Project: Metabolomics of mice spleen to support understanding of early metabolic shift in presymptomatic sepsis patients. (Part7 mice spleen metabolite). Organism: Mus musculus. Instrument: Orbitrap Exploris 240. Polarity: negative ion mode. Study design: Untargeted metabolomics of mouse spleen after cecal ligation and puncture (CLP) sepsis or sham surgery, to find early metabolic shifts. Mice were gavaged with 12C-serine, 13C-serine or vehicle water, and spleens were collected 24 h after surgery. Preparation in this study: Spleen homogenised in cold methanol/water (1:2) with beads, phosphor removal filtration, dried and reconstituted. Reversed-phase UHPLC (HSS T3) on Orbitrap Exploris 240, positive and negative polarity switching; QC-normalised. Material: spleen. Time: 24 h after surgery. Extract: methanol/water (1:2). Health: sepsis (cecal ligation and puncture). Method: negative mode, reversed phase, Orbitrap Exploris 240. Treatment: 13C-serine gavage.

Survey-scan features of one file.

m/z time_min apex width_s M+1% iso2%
336.168 4.68 2.3e6 3 18 -
622.380 4.68 1.2e6 3 33 -
258.146 4.69 4.7e6 3 11 -
765.894 4.69 8.3e5 3 74 -
259.094 4.69 7.0e5 3 12 -
320.065 4.71 6.4e6 3 10 2
793.433 4.72 1.0e6 3 91 -
258.182 4.74 1.1e6 3 14 -
566.306 4.75 3.4e6 3 28 6
231.135 4.77 1.5e7 3 10 1
292.167 4.77 4.4e6 3 16 1
356.000 4.77 1.4e6 3 14 63
376.057 4.77 1.3e6 3 17 -
366.029 4.77 1.3e6 3 12 35
187.109 4.77 1.1e6 3 - -
552.166 4.77 9.3e5 2 - -
516.189 4.77 7.5e5 2 - -
249.091 4.77 6.7e5 3 8 -
321.049 4.81 1.5e6 3 11 -
337.044 4.81 9.1e5 3 11 -
396.189 4.82 1.2e6 3 20 -
225.897 4.85 7.8e5 17 - -
135.902 4.85 6.6e5 17 - -
309.109 4.87 1.1e6 3 14 -
231.099 4.87 5.7e5 3 10 -
461.227 4.88 4.8e6 3 23 4
304.151 4.88 4.5e6 3 12 -
277.086 4.88 6.2e5 4 10 5
259.130 4.94 7.4e6 3 12 1
341.060 4.94 2.1e6 3 13 -
227.067 4.94 1.1e6 3 10 -
263.044 4.94 8.9e5 3 10 30
273.073 4.94 5.8e5 3 - -
580.322 4.95 2.0e6 3 30 6
616.298 4.95 1.8e6 3 29 32
626.327 4.95 1.7e6 3 30 7
251.104 4.96 1.1e6 3 13 -
518.248 4.96 7.2e5 3 27 -
469.206 4.97 7.8e5 3 22 -
850.947 4.99 8.8e5 3 80 -
